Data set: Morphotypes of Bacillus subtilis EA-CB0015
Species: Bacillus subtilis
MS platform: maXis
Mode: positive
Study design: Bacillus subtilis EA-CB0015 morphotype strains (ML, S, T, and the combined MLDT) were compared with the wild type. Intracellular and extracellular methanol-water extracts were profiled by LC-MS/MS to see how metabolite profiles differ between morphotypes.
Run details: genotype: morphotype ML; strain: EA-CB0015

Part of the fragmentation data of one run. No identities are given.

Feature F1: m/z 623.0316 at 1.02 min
mass=245.944;height=11 mass=331.952;height=19
mass=333.945;height=9 mass=351.963;height=12
mass=352.947;height=9 mass=393.969;height=28
mass=395.965;height=11 mass=413.978;height=21
mass=415.970;height=18 mass=455.985;height=27
mass=457.984;height=9 mass=475.993;height=21
mass=477.990;height=45 mass=478.991;height=11
mass=540.006;height=100 mass=541.021;height=11
mass=558.017;height=31 mass=623.031;height=44

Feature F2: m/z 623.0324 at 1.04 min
mass=289.942;height=5 mass=290.927;height=4
mass=331.953;height=11 mass=351.960;height=9
mass=353.957;height=5 mass=393.970;height=21
mass=395.967;height=4 mass=413.976;height=12
mass=415.974;height=12 mass=455.987;height=18
mass=457.982;height=7 mass=475.993;height=21
mass=477.989;height=40 mass=540.006;height=100
mass=541.010;height=13 mass=558.019;height=35
mass=559.020;height=5 mass=623.032;height=95

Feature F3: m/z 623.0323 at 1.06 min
mass=125.993;height=5 mass=287.948;height=5
mass=289.945;height=7 mass=331.954;height=11
mass=351.961;height=8 mass=373.965;height=5
mass=393.970;height=23 mass=413.976;height=15
mass=415.973;height=15 mass=455.986;height=19
mass=457.985;height=6 mass=475.994;height=24
mass=477.988;height=39 mass=478.986;height=5
mass=540.006;height=100 mass=541.008;height=12
mass=558.019;height=34 mass=623.032;height=83

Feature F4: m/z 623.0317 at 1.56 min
mass=289.944;height=6 mass=331.954;height=12
mass=351.959;height=11 mass=353.955;height=5
mass=373.965;height=5 mass=393.970;height=25
mass=395.968;height=5 mass=413.976;height=16
mass=415.972;height=16 mass=455.988;height=20
mass=457.985;height=7 mass=475.993;height=24
mass=477.989;height=38 mass=540.006;height=100
mass=541.010;height=12 mass=558.018;height=34
mass=559.020;height=5 mass=623.032;height=86

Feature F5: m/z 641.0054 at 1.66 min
mass=216.103;height=5 mass=223.079;height=7
mass=301.138;height=5 mass=369.116;height=5
mass=378.975;height=5 mass=527.847;height=5
mass=540.008;height=10 mass=541.995;height=5
mass=562.003;height=7 mass=582.016;height=11
mass=601.883;height=5 mass=601.924;height=5
mass=602.021;height=100 mass=603.027;height=24
mass=604.059;height=5 mass=622.029;height=5
mass=625.840;height=5 mass=641.010;height=11

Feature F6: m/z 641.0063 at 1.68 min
mass=168.067;height=9 mass=248.952;height=9
mass=249.977;height=9 mass=371.963;height=12
mass=417.770;height=10 mass=444.969;height=8
mass=447.733;height=9 mass=457.980;height=13
mass=476.992;height=8 mass=500.130;height=8
mass=507.252;height=8 mass=538.013;height=9
mass=582.027;height=8 mass=601.966;height=9
mass=602.021;height=100 mass=603.029;height=25
mass=637.988;height=10 mass=641.001;height=9

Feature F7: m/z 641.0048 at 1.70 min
mass=110.069;height=12 mass=274.151;height=12
mass=310.988;height=11 mass=355.134;height=11
mass=459.073;height=12 mass=520.008;height=11
mass=521.994;height=12 mass=538.006;height=12
mass=540.003;height=15 mass=581.998;height=17
mass=582.036;height=11 mass=601.587;height=13
mass=601.921;height=12 mass=602.018;height=100
mass=603.037;height=58 mass=604.025;height=18
mass=619.992;height=11 mass=637.996;height=12

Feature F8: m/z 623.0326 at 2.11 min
mass=269.936;height=4 mass=289.945;height=7
mass=331.954;height=12 mass=351.958;height=8
mass=352.947;height=5 mass=353.956;height=5
mass=393.970;height=24 mass=413.976;height=15
mass=415.971;height=12 mass=455.987;height=22
mass=457.986;height=8 mass=475.994;height=22
mass=477.989;height=38 mass=478.988;height=5
mass=540.007;height=100 mass=541.011;height=11
mass=558.017;height=33 mass=623.032;height=90

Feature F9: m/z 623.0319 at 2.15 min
mass=289.945;height=9 mass=291.939;height=5
mass=331.953;height=13 mass=351.960;height=11
mass=353.956;height=6 mass=373.964;height=5
mass=393.970;height=24 mass=413.977;height=17
mass=415.971;height=17 mass=455.986;height=20
mass=457.984;height=6 mass=475.993;height=25
mass=477.989;height=40 mass=540.006;height=100
mass=541.011;height=13 mass=558.016;height=38
mass=559.019;height=5 mass=623.032;height=97

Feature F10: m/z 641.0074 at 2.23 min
mass=143.123;height=6 mass=279.089;height=6
mass=310.174;height=6 mass=328.995;height=6
mass=331.955;height=6 mass=343.133;height=7
mass=414.139;height=6 mass=414.968;height=6
mass=455.987;height=7 mass=468.110;height=6
mass=487.221;height=5 mass=533.094;height=7
mass=538.015;height=6 mass=582.013;height=11
mass=601.913;height=7 mass=602.028;height=100
mass=604.033;height=6 mass=641.003;height=9

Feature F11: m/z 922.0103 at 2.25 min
mass=245.133;height=2 mass=301.070;height=15
mass=302.081;height=6 mass=330.976;height=2
mass=341.953;height=2 mass=380.161;height=2
mass=584.808;height=2 mass=644.021;height=2
mass=646.540;height=2 mass=676.147;height=2
mass=685.715;height=2 mass=789.972;height=5
mass=798.001;height=2 mass=817.219;height=2
mass=876.721;height=2 mass=922.020;height=100

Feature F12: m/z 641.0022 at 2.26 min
mass=215.141;height=5 mass=230.167;height=7
mass=233.100;height=5 mass=278.106;height=5
mass=288.114;height=5 mass=291.131;height=6
mass=307.099;height=6 mass=311.953;height=6
mass=320.970;height=5 mass=352.158;height=6
mass=412.283;height=6 mass=499.031;height=5
mass=537.986;height=7 mass=550.091;height=5
mass=582.023;height=7 mass=602.025;height=100
mass=603.024;height=14 mass=641.009;height=11

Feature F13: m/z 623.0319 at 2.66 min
mass=289.943;height=8 mass=290.929;height=5
mass=331.954;height=12 mass=333.949;height=5
mass=351.961;height=10 mass=373.965;height=5
mass=393.971;height=21 mass=395.968;height=5
mass=413.977;height=14 mass=415.971;height=14
mass=455.987;height=20 mass=457.983;height=8
mass=475.993;height=21 mass=477.989;height=38
mass=540.005;height=100 mass=541.008;height=12
mass=558.017;height=33 mass=623.032;height=90

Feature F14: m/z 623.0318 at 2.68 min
mass=269.939;height=4 mass=289.944;height=6
mass=290.928;height=4 mass=331.953;height=10
mass=351.958;height=6 mass=353.955;height=5
mass=393.972;height=18 mass=413.977;height=13
mass=415.974;height=14 mass=455.988;height=21
mass=457.984;height=6 mass=475.993;height=24
mass=477.989;height=37 mass=540.006;height=94
mass=541.010;height=13 mass=558.016;height=36
mass=559.022;height=4 mass=623.031;height=100

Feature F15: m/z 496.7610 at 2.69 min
mass=110.073;height=37 mass=129.101;height=7
mass=167.094;height=7 mass=175.109;height=10
mass=178.135;height=11 mass=183.151;height=100
mass=184.154;height=13 mass=195.089;height=7
mass=211.143;height=58 mass=224.111;height=10
mass=252.107;height=30 mass=267.105;height=7
mass=323.186;height=20 mass=351.178;height=14
mass=353.159;height=7 mass=381.154;height=21
mass=438.172;height=8 mass=480.215;height=13

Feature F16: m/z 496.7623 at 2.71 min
mass=110.073;height=31 mass=129.105;height=21
mass=175.108;height=11 mass=183.151;height=100
mass=184.155;height=14 mass=211.146;height=40
mass=213.119;height=11 mass=215.143;height=11
mass=224.116;height=20 mass=226.153;height=10
mass=252.109;height=14 mass=323.182;height=24
mass=324.133;height=9 mass=351.178;height=14
mass=352.181;height=8 mass=381.142;height=11
mass=436.268;height=12 mass=438.170;height=11

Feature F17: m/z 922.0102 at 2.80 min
mass=110.071;height=3 mass=127.133;height=3
mass=166.013;height=2 mass=171.082;height=2
mass=204.093;height=2 mass=298.141;height=2
mass=299.108;height=5 mass=299.147;height=3
mass=301.156;height=2 mass=329.141;height=2
mass=386.209;height=2 mass=492.222;height=2
mass=565.951;height=2 mass=603.050;height=2
mass=628.012;height=2 mass=677.955;height=2
mass=789.992;height=4 mass=922.010;height=100

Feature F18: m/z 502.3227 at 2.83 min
mass=110.073;height=15 mass=129.104;height=11
mass=143.117;height=14 mass=156.137;height=11
mass=159.079;height=30 mass=171.113;height=15
mass=172.117;height=10 mass=177.090;height=15
mass=185.165;height=100 mass=211.146;height=11
mass=213.131;height=15 mass=213.158;height=78
mass=214.165;height=19 mass=239.151;height=11
mass=240.138;height=14 mass=272.160;height=27
mass=295.115;height=10 mass=303.202;height=13

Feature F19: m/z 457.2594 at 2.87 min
mass=120.082;height=12 mass=126.049;height=16
mass=129.103;height=11 mass=154.123;height=13
mass=185.088;height=21 mass=187.143;height=24
mass=201.122;height=10 mass=223.092;height=11
mass=229.157;height=100 mass=230.157;height=10
mass=247.106;height=23 mass=254.148;height=24
mass=263.137;height=21 mass=267.101;height=11
mass=311.184;height=11 mass=344.160;height=19
mass=360.190;height=19 mass=434.158;height=9

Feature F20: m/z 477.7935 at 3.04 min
mass=120.084;height=6 mass=143.120;height=4
mass=144.124;height=5 mass=156.136;height=5
mass=159.076;height=4 mass=166.085;height=6
mass=171.117;height=6 mass=186.117;height=4
mass=211.154;height=4 mass=215.137;height=7
mass=217.132;height=6 mass=229.156;height=4
mass=263.140;height=10 mass=284.064;height=5
mass=415.157;height=4 mass=475.227;height=5
mass=475.326;height=100 mass=476.257;height=6

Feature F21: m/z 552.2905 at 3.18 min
mass=120.080;height=41 mass=169.099;height=17
mass=183.149;height=27 mass=186.124;height=18
mass=187.108;height=45 mass=204.135;height=36
mass=215.102;height=27 mass=217.101;height=13
mass=235.110;height=26 mass=262.118;height=38
mass=263.105;height=18 mass=301.149;height=18
mass=319.161;height=93 mass=377.142;height=24
mass=432.240;height=26 mass=511.284;height=14
mass=529.297;height=100 mass=530.301;height=22

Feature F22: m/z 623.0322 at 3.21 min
mass=289.943;height=7 mass=290.927;height=5
mass=331.955;height=12 mass=351.959;height=10
mass=353.956;height=5 mass=373.964;height=5
mass=393.969;height=23 mass=413.977;height=16
mass=415.972;height=16 mass=455.988;height=21
mass=457.983;height=7 mass=475.994;height=25
mass=477.990;height=34 mass=540.006;height=100
mass=541.010;height=12 mass=558.017;height=32
mass=559.019;height=5 mass=623.033;height=90

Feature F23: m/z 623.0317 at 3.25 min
mass=289.943;height=8 mass=331.953;height=12
mass=351.959;height=11 mass=353.955;height=5
mass=373.966;height=5 mass=393.971;height=27
mass=395.968;height=5 mass=413.978;height=15
mass=415.972;height=15 mass=455.987;height=22
mass=457.986;height=7 mass=475.995;height=24
mass=477.989;height=39 mass=478.990;height=5
mass=540.007;height=100 mass=541.009;height=10
mass=558.016;height=35 mass=623.033;height=85

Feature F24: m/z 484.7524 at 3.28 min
mass=159.088;height=6 mass=183.128;height=10
mass=183.150;height=7 mass=188.075;height=18
mass=205.095;height=10 mass=212.100;height=7
mass=227.116;height=8 mass=230.108;height=6
mass=255.110;height=10 mass=256.114;height=6
mass=272.136;height=40 mass=302.151;height=100
mass=303.158;height=18 mass=369.189;height=9
mass=370.205;height=6 mass=395.203;height=6
mass=412.235;height=7 mass=440.227;height=15

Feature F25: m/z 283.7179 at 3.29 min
mass=96.085;height=5 mass=113.110;height=7
mass=114.093;height=100 mass=115.097;height=9
mass=120.086;height=3 mass=155.983;height=3
mass=156.078;height=2 mass=201.009;height=2
mass=209.164;height=40 mass=210.078;height=2
mass=210.157;height=2 mass=210.179;height=4
mass=226.190;height=9 mass=227.178;height=18
mass=228.164;height=10 mass=229.163;height=2
mass=237.103;height=2 mass=244.097;height=3

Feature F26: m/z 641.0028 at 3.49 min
mass=137.056;height=8 mass=199.183;height=7
mass=202.971;height=6 mass=229.143;height=6
mass=232.121;height=6 mass=247.050;height=7
mass=298.173;height=6 mass=303.165;height=9
mass=316.023;height=6 mass=336.069;height=15
mass=343.207;height=6 mass=372.195;height=6
mass=471.946;height=8 mass=489.331;height=7
mass=531.074;height=7 mass=582.007;height=12
mass=602.025;height=100 mass=603.025;height=18

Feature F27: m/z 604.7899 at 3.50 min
mass=188.068;height=8 mass=189.075;height=4
mass=205.094;height=17 mass=206.102;height=4
mass=215.140;height=4 mass=229.145;height=4
mass=241.081;height=3 mass=284.155;height=4
mass=302.104;height=9 mass=302.150;height=100
mass=303.155;height=28 mass=304.152;height=5
mass=380.157;height=4 mass=397.180;height=6
mass=440.212;height=5 mass=495.194;height=6
mass=512.214;height=12 mass=513.228;height=4

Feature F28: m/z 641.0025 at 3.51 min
mass=96.056;height=13 mass=133.052;height=10
mass=169.099;height=12 mass=173.094;height=12
mass=185.077;height=11 mass=200.162;height=12
mass=205.099;height=13 mass=233.065;height=13
mass=244.100;height=9 mass=301.157;height=10
mass=421.215;height=9 mass=437.521;height=10
mass=439.261;height=10 mass=518.001;height=16
mass=582.000;height=13 mass=602.020;height=100
mass=604.033;height=11 mass=624.044;height=11

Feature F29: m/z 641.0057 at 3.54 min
mass=102.056;height=6 mass=145.011;height=6
mass=167.151;height=7 mass=186.963;height=7
mass=215.129;height=9 mass=226.085;height=6
mass=226.149;height=7 mass=287.187;height=6
mass=348.359;height=7 mass=398.233;height=8
mass=459.960;height=7 mass=477.964;height=8
mass=560.331;height=5 mass=582.013;height=10
mass=602.022;height=100 mass=603.026;height=16
mass=604.042;height=5 mass=641.010;height=7

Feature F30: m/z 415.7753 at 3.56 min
mass=96.084;height=8 mass=114.089;height=9
mass=177.014;height=10 mass=191.061;height=6
mass=205.053;height=6 mass=209.174;height=6
mass=237.126;height=8 mass=241.068;height=6
mass=259.151;height=7 mass=263.142;height=6
mass=276.182;height=9 mass=294.181;height=6
mass=321.266;height=6 mass=373.155;height=6
mass=378.210;height=6 mass=399.782;height=6
mass=407.275;height=8 mass=415.774;height=100

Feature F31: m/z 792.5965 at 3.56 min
mass=114.094;height=8 mass=209.164;height=16
mass=227.172;height=5 mass=322.246;height=21
mass=340.259;height=4 mass=341.247;height=10
mass=435.335;height=8 mass=452.360;height=6
mass=454.334;height=4 mass=480.481;height=4
mass=521.988;height=4 mass=548.424;height=4
mass=661.489;height=5 mass=662.519;height=6
mass=774.589;height=21 mass=775.587;height=15
mass=776.606;height=5 mass=792.598;height=100

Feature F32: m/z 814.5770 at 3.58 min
mass=192.034;height=2 mass=195.093;height=3
mass=222.847;height=2 mass=256.171;height=2
mass=279.106;height=2 mass=357.093;height=2
mass=401.142;height=2 mass=419.282;height=2
mass=451.175;height=2 mass=493.243;height=2
mass=568.966;height=2 mass=616.547;height=2
mass=622.026;height=2 mass=691.085;height=2
mass=693.945;height=2 mass=730.895;height=2
mass=796.365;height=2 mass=814.581;height=100

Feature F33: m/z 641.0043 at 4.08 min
mass=185.141;height=7 mass=186.984;height=6
mass=191.951;height=7 mass=248.981;height=6
mass=263.141;height=7 mass=374.172;height=6
mass=384.207;height=9 mass=455.989;height=6
mass=502.226;height=7 mass=529.663;height=6
mass=539.991;height=13 mass=558.021;height=6
mass=564.164;height=6 mass=602.019;height=100
mass=602.454;height=6 mass=603.020;height=9
mass=622.013;height=6 mass=641.001;height=15

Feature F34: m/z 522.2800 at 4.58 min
mass=101.073;height=19 mass=136.078;height=100
mass=167.084;height=20 mass=181.096;height=12
mass=184.107;height=15 mass=184.207;height=95
mass=209.093;height=22 mass=209.192;height=20
mass=212.104;height=35 mass=233.091;height=27
mass=243.111;height=14 mass=250.119;height=12
mass=260.101;height=11 mass=261.091;height=17
mass=278.116;height=25 mass=299.137;height=16
mass=340.253;height=13 mass=392.158;height=21

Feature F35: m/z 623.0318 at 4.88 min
mass=289.944;height=9 mass=291.940;height=6
mass=331.954;height=15 mass=351.959;height=10
mass=373.963;height=7 mass=393.970;height=24
mass=395.968;height=6 mass=413.976;height=15
mass=415.971;height=16 mass=455.986;height=25
mass=457.984;height=7 mass=475.994;height=26
mass=477.989;height=40 mass=478.988;height=5
mass=540.006;height=100 mass=541.007;height=12
mass=558.017;height=38 mass=623.032;height=95

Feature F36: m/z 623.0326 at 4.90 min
mass=287.946;height=5 mass=289.945;height=7
mass=290.928;height=6 mass=291.939;height=5
mass=311.948;height=6 mass=331.954;height=13
mass=351.958;height=11 mass=393.970;height=23
mass=413.978;height=16 mass=415.973;height=16
mass=455.987;height=22 mass=457.984;height=7
mass=475.993;height=25 mass=477.990;height=45
mass=540.006;height=100 mass=541.011;height=11
mass=558.017;height=36 mass=623.032;height=90

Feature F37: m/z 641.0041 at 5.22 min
mass=116.006;height=15 mass=152.017;height=13
mass=234.033;height=17 mass=252.892;height=14
mass=268.933;height=16 mass=297.137;height=14
mass=442.147;height=13 mass=456.006;height=20
mass=470.900;height=14 mass=519.010;height=14
mass=601.932;height=12 mass=601.969;height=16
mass=602.036;height=100

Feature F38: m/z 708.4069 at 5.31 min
mass=101.073;height=10 mass=102.060;height=43
mass=115.088;height=55 mass=187.144;height=18
mass=198.124;height=21 mass=203.106;height=11
mass=226.120;height=100 mass=227.121;height=19
mass=231.098;height=38 mass=240.230;height=41
mass=249.164;height=11 mass=309.152;height=11
mass=327.168;height=22 mass=342.264;height=23
mass=370.257;height=42 mass=558.299;height=11
mass=575.324;height=14 mass=607.315;height=11

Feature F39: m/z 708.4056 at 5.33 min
mass=102.057;height=23 mass=115.089;height=47
mass=187.145;height=16 mass=198.125;height=40
mass=223.205;height=11 mass=226.119;height=100
mass=227.122;height=10 mass=231.099;height=20
mass=240.233;height=24 mass=309.156;height=11
mass=327.164;height=16 mass=342.263;height=27
mass=352.249;height=12 mass=370.257;height=40
mass=371.265;height=10 mass=461.244;height=9
mass=558.304;height=10 mass=575.313;height=13

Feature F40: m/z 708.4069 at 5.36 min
mass=102.058;height=29 mass=115.088;height=40
mass=169.133;height=16 mass=187.145;height=14
mass=198.125;height=23 mass=223.206;height=12
mass=226.119;height=100 mass=227.123;height=10
mass=231.100;height=21 mass=240.232;height=26
mass=327.166;height=18 mass=342.265;height=21
mass=343.268;height=8 mass=352.248;height=10
mass=370.257;height=37 mass=437.194;height=13
mass=558.300;height=10 mass=708.403;height=9

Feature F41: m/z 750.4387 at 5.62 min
mass=115.089;height=38 mass=147.077;height=10
mass=185.130;height=49 mass=186.134;height=13
mass=198.125;height=14 mass=226.118;height=100
mass=227.126;height=11 mass=269.110;height=7
mass=282.147;height=7 mass=309.153;height=21
mass=327.175;height=13 mass=328.181;height=7
mass=357.282;height=7 mass=437.191;height=11
mass=461.224;height=8 mass=700.912;height=7
mass=732.908;height=7 mass=750.437;height=9

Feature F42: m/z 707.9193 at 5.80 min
mass=102.053;height=13 mass=115.088;height=51
mass=169.133;height=19 mass=181.096;height=10
mass=198.127;height=37 mass=199.119;height=11
mass=203.104;height=10 mass=226.119;height=100
mass=227.121;height=24 mass=231.100;height=41
mass=244.129;height=17 mass=312.154;height=10
mass=327.171;height=20 mass=368.277;height=56
mass=369.290;height=17 mass=575.312;height=16
mass=603.321;height=10 mass=644.001;height=11

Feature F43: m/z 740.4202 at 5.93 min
mass=102.056;height=67 mass=115.089;height=100
mass=187.146;height=14 mass=198.125;height=24
mass=208.110;height=14 mass=226.117;height=83
mass=268.133;height=15 mass=282.279;height=33
mass=327.168;height=16 mass=384.311;height=26
mass=394.297;height=17 mass=412.304;height=49
mass=413.309;height=13 mass=526.251;height=13
mass=548.361;height=27 mass=549.372;height=14
mass=731.405;height=12 mass=740.415;height=46

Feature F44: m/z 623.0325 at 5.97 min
mass=287.945;height=5 mass=289.943;height=8
mass=331.955;height=13 mass=351.960;height=9
mass=353.957;height=5 mass=393.972;height=24
mass=395.964;height=5 mass=413.978;height=15
mass=415.974;height=15 mass=455.987;height=22
mass=457.981;height=6 mass=475.994;height=21
mass=477.989;height=35 mass=478.989;height=5
mass=540.007;height=100 mass=541.010;height=14
mass=558.018;height=32 mass=623.034;height=85

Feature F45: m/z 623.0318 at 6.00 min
mass=287.950;height=5 mass=289.943;height=7
mass=291.941;height=6 mass=331.955;height=13
mass=351.960;height=10 mass=393.971;height=23
mass=395.968;height=5 mass=413.977;height=16
mass=415.972;height=17 mass=455.987;height=20
mass=457.985;height=6 mass=475.994;height=26
mass=477.990;height=42 mass=540.006;height=100
mass=541.006;height=11 mass=558.018;height=35
mass=559.016;height=4 mass=623.033;height=97

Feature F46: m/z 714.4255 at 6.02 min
mass=102.055;height=12 mass=115.089;height=19
mass=183.118;height=9 mass=187.147;height=11
mass=198.126;height=22 mass=203.106;height=15
mass=212.105;height=12 mass=226.119;height=100
mass=231.105;height=17 mass=309.153;height=18
mass=350.202;height=9 mass=355.163;height=11
mass=382.295;height=24 mass=394.173;height=11
mass=551.872;height=8 mass=558.304;height=19
mass=559.301;height=11 mass=591.277;height=15

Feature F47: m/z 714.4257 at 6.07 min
mass=102.058;height=17 mass=115.087;height=66
mass=169.134;height=13 mass=183.113;height=12
mass=187.148;height=18 mass=198.124;height=42
mass=203.102;height=23 mass=226.119;height=100
mass=227.114;height=15 mass=231.096;height=42
mass=244.134;height=14 mass=309.153;height=19
mass=327.168;height=16 mass=330.159;height=13
mass=382.292;height=57 mass=383.299;height=17
mass=558.288;height=15 mass=576.315;height=11

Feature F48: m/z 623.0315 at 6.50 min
mass=287.946;height=6 mass=289.944;height=10
mass=331.952;height=15 mass=351.960;height=10
mass=353.957;height=6 mass=373.965;height=6
mass=393.972;height=24 mass=413.977;height=16
mass=415.973;height=15 mass=455.987;height=25
mass=457.984;height=10 mass=475.994;height=26
mass=477.989;height=46 mass=478.990;height=6
mass=540.007;height=100 mass=541.011;height=13
mass=558.016;height=38 mass=623.032;height=98

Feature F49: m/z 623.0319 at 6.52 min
mass=287.946;height=6 mass=289.943;height=7
mass=291.940;height=5 mass=331.954;height=12
mass=351.961;height=11 mass=393.972;height=23
mass=413.978;height=16 mass=415.971;height=17
mass=455.988;height=21 mass=457.984;height=8
mass=475.993;height=25 mass=477.990;height=37
mass=478.985;height=7 mass=540.005;height=100
mass=541.009;height=14 mass=558.017;height=34
mass=559.020;height=6 mass=623.033;height=82

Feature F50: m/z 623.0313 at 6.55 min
mass=269.937;height=6 mass=289.943;height=8
mass=331.952;height=11 mass=351.957;height=11
mass=353.958;height=6 mass=373.964;height=6
mass=393.971;height=24 mass=395.967;height=5
mass=413.975;height=15 mass=415.973;height=14
mass=455.986;height=16 mass=457.985;height=8
mass=475.996;height=21 mass=477.990;height=39
mass=540.007;height=100 mass=541.010;height=13
mass=558.018;height=30 mass=623.033;height=85

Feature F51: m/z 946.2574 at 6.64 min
mass=249.108;height=7 mass=284.818;height=6
mass=325.235;height=100 mass=326.177;height=5
mass=326.243;height=26 mass=328.160;height=6
mass=348.088;height=5 mass=356.847;height=5
mass=389.230;height=5 mass=402.055;height=5
mass=423.888;height=5 mass=483.225;height=5
mass=557.003;height=5 mass=644.018;height=64
mass=645.003;height=7 mass=753.603;height=5

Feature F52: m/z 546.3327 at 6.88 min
mass=237.111;height=4 mass=263.050;height=18
mass=263.174;height=3 mass=264.048;height=3
mass=269.037;height=3 mass=319.054;height=5
mass=319.107;height=54 mass=338.123;height=3
mass=375.171;height=100 mass=376.174;height=31
mass=377.179;height=4 mass=431.231;height=31
mass=432.231;height=14 mass=487.293;height=6
mass=488.287;height=5 mass=489.297;height=3
mass=509.254;height=4 mass=509.290;height=3

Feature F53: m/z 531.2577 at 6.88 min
mass=136.046;height=8 mass=179.073;height=7
mass=244.895;height=7 mass=313.281;height=6
mass=319.107;height=11 mass=320.120;height=6
mass=375.170;height=21 mass=392.253;height=6
mass=393.026;height=7 mass=394.389;height=5
mass=414.175;height=7 mass=531.260;height=100

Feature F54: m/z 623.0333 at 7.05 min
mass=125.992;height=6 mass=287.948;height=5
mass=289.943;height=7 mass=329.958;height=5
mass=331.953;height=14 mass=351.963;height=9
mass=353.957;height=6 mass=393.972;height=26
mass=413.977;height=20 mass=415.971;height=18
mass=455.988;height=21 mass=457.985;height=6
mass=475.993;height=25 mass=477.992;height=34
mass=540.006;height=100 mass=541.008;height=12
mass=558.017;height=34 mass=623.033;height=79

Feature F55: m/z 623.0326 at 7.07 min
mass=269.937;height=6 mass=287.948;height=5
mass=289.942;height=7 mass=331.954;height=12
mass=351.959;height=9 mass=353.954;height=6
mass=373.964;height=6 mass=393.970;height=24
mass=413.976;height=16 mass=415.972;height=13
mass=455.988;height=18 mass=457.987;height=6
mass=475.993;height=23 mass=477.989;height=38
mass=540.006;height=100 mass=541.011;height=13
mass=558.016;height=34 mass=623.032;height=86

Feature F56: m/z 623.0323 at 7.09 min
mass=289.944;height=8 mass=290.926;height=5
mass=291.940;height=5 mass=331.953;height=14
mass=351.959;height=15 mass=391.975;height=5
mass=393.970;height=27 mass=395.965;height=5
mass=413.978;height=16 mass=415.972;height=15
mass=455.986;height=23 mass=457.984;height=8
mass=475.994;height=24 mass=477.990;height=42
mass=540.006;height=100 mass=541.010;height=15
mass=558.018;height=38 mass=623.033;height=75

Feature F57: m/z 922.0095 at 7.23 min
mass=188.025;height=4 mass=191.028;height=3
mass=196.865;height=4 mass=410.990;height=4
mass=551.294;height=3 mass=677.977;height=6
mass=922.012;height=100

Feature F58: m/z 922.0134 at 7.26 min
mass=164.933;height=11 mass=196.076;height=4
mass=200.856;height=7 mass=222.891;height=6
mass=225.987;height=6 mass=257.067;height=6
mass=258.939;height=5 mass=273.112;height=5
mass=280.816;height=6 mass=341.940;height=5
mass=353.263;height=5 mass=354.271;height=6
mass=383.773;height=5 mass=424.824;height=5
mass=523.670;height=5 mass=644.010;height=5
mass=789.993;height=6 mass=922.016;height=100

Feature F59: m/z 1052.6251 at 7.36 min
mass=181.049;height=6 mass=201.123;height=7
mass=304.981;height=5 mass=332.233;height=5
mass=344.813;height=5 mass=353.262;height=6
mass=685.421;height=8 mass=688.468;height=6
mass=692.440;height=9 mass=729.445;height=6
mass=1030.634;height=11 mass=1031.690;height=6
mass=1032.634;height=6 mass=1032.691;height=5
mass=1034.627;height=12 mass=1035.612;height=7
mass=1048.587;height=7 mass=1052.633;height=100

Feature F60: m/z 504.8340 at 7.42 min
mass=102.060;height=18 mass=183.111;height=19
mass=195.176;height=50 mass=199.180;height=100
mass=201.125;height=48 mass=213.160;height=20
mass=215.100;height=24 mass=227.177;height=79
mass=229.119;height=46 mass=245.187;height=17
mass=296.197;height=21 mass=296.219;height=20
mass=324.215;height=39 mass=328.188;height=35
mass=342.205;height=42 mass=395.268;height=19
mass=441.270;height=43 mass=455.307;height=38

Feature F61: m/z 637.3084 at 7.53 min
mass=147.096;height=3 mass=147.119;height=22
mass=239.050;height=16 mass=240.046;height=5
mass=295.111;height=10 mass=311.292;height=6
mass=337.023;height=35 mass=393.078;height=35
mass=394.092;height=11 mass=395.091;height=5
mass=449.153;height=4 mass=469.112;height=6
mass=470.120;height=5 mass=525.115;height=5
mass=525.179;height=34 mass=526.179;height=9
mass=581.242;height=100 mass=582.251;height=19

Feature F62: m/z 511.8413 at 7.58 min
mass=102.057;height=27 mass=130.052;height=22
mass=185.167;height=25 mass=199.181;height=100
mass=201.125;height=71 mass=209.190;height=39
mass=213.160;height=23 mass=215.099;height=21
mass=226.218;height=28 mass=227.176;height=85
mass=229.119;height=41 mass=245.186;height=38
mass=310.238;height=20 mass=328.187;height=46
mass=338.232;height=44 mass=342.203;height=34
mass=356.243;height=54 mass=441.266;height=42

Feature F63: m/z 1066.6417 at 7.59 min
mass=199.170;height=4 mass=338.230;height=4
mass=356.251;height=5 mass=564.340;height=4
mass=685.459;height=13 mass=686.439;height=5
mass=701.374;height=4 mass=706.451;height=4
mass=724.450;height=7 mass=729.416;height=7
mass=1022.685;height=7 mass=1044.674;height=5
mass=1045.691;height=8 mass=1048.637;height=11
mass=1049.608;height=6 mass=1050.626;height=5
mass=1062.643;height=8 mass=1066.644;height=100

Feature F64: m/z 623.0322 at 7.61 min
mass=269.938;height=5 mass=289.941;height=6
mass=290.929;height=6 mass=291.941;height=6
mass=331.954;height=12 mass=333.946;height=5
mass=351.961;height=9 mass=393.969;height=25
mass=413.976;height=16 mass=415.972;height=15
mass=455.987;height=23 mass=457.985;height=6
mass=475.993;height=20 mass=477.990;height=37
mass=540.006;height=100 mass=541.006;height=14
mass=558.018;height=36 mass=623.033;height=92

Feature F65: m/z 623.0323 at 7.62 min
mass=289.943;height=7 mass=291.941;height=6
mass=311.945;height=5 mass=331.953;height=12
mass=333.949;height=5 mass=351.958;height=10
mass=393.971;height=22 mass=413.976;height=13
mass=415.976;height=14 mass=416.955;height=4
mass=455.992;height=19 mass=457.980;height=6
mass=475.991;height=27 mass=477.990;height=37
mass=540.006;height=92 mass=541.011;height=12
mass=558.018;height=35 mass=623.032;height=100

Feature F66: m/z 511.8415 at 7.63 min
mass=102.057;height=19 mass=199.182;height=94
mass=201.124;height=59 mass=209.190;height=44
mass=213.159;height=23 mass=215.103;height=15
mass=226.217;height=21 mass=227.174;height=100
mass=229.117;height=40 mass=245.184;height=20
mass=296.195;height=16 mass=326.243;height=18
mass=328.188;height=43 mass=338.230;height=37
mass=342.200;height=25 mass=356.239;height=24
mass=395.260;height=21 mass=441.270;height=27

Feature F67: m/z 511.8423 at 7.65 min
mass=102.056;height=18 mass=199.180;height=89
mass=200.180;height=14 mass=201.123;height=72
mass=209.191;height=73 mass=213.161;height=17
mass=215.101;height=17 mass=227.174;height=100
mass=228.177;height=25 mass=229.117;height=32
mass=245.187;height=34 mass=328.184;height=28
mass=338.234;height=49 mass=339.238;height=13
mass=342.207;height=21 mass=356.244;height=24
mass=441.270;height=30 mass=469.330;height=22

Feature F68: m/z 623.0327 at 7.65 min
mass=269.939;height=5 mass=289.945;height=7
mass=290.929;height=5 mass=331.953;height=11
mass=333.951;height=5 mass=351.961;height=10
mass=353.954;height=6 mass=393.972;height=22
mass=413.977;height=14 mass=415.974;height=17
mass=455.985;height=18 mass=457.983;height=7
mass=475.993;height=25 mass=477.988;height=36
mass=540.006;height=95 mass=541.008;height=12
mass=558.016;height=35 mass=623.034;height=100

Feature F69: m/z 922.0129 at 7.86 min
mass=95.088;height=16 mass=241.021;height=24
mass=249.256;height=12 mass=267.267;height=67
mass=341.302;height=87 mass=342.305;height=20
mass=387.277;height=14 mass=387.777;height=14
mass=415.238;height=24 mass=431.252;height=11
mass=433.203;height=11 mass=433.244;height=36
mass=434.253;height=18 mass=489.273;height=19
mass=507.282;height=41 mass=509.284;height=14
mass=773.548;height=11 mass=922.010;height=100

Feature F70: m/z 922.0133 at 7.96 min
mass=123.045;height=8 mass=167.104;height=4
mass=186.170;height=6 mass=203.046;height=5
mass=230.135;height=5 mass=243.042;height=5
mass=294.169;height=5 mass=331.164;height=7
mass=339.144;height=5 mass=381.298;height=9
mass=417.345;height=5 mass=424.726;height=4
mass=528.843;height=5 mass=546.936;height=5
mass=565.411;height=5 mass=651.911;height=5
mass=677.970;height=5 mass=922.006;height=100

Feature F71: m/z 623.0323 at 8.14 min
mass=269.936;height=5 mass=289.944;height=10
mass=290.927;height=5 mass=331.953;height=12
mass=351.960;height=8 mass=353.953;height=5
mass=393.971;height=27 mass=395.968;height=5
mass=413.976;height=17 mass=415.972;height=15
mass=455.989;height=24 mass=457.985;height=7
mass=475.993;height=23 mass=477.988;height=42
mass=540.007;height=100 mass=541.012;height=12
mass=558.017;height=31 mass=623.032;height=77

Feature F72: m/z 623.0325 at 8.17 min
mass=269.937;height=6 mass=289.947;height=6
mass=291.940;height=6 mass=309.950;height=6
mass=331.955;height=12 mass=351.959;height=12
mass=353.955;height=6 mass=393.971;height=27
mass=395.966;height=5 mass=413.978;height=15
mass=415.973;height=15 mass=455.986;height=23
mass=475.992;height=22 mass=477.988;height=42
mass=540.005;height=100 mass=541.009;height=12
mass=558.014;height=37 mass=623.033;height=74

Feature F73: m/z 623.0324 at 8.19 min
mass=289.943;height=8 mass=290.930;height=6
mass=291.939;height=10 mass=331.953;height=15
mass=351.962;height=9 mass=393.971;height=28
mass=413.975;height=15 mass=415.973;height=14
mass=455.987;height=25 mass=457.981;height=7
mass=475.993;height=29 mass=477.988;height=43
mass=478.990;height=6 mass=540.006;height=100
mass=541.008;height=16 mass=558.018;height=40
mass=559.022;height=6 mass=623.032;height=88

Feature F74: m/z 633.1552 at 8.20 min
mass=184.893;height=5 mass=209.034;height=5
mass=221.027;height=5 mass=223.065;height=7
mass=225.044;height=16 mass=268.981;height=4
mass=284.999;height=6 mass=287.006;height=4
mass=288.006;height=4 mass=301.065;height=6
mass=304.018;height=4 mass=339.032;height=4
mass=355.069;height=9 mass=356.067;height=6
mass=357.068;height=15 mass=359.028;height=4
mass=373.102;height=5 mass=633.149;height=100
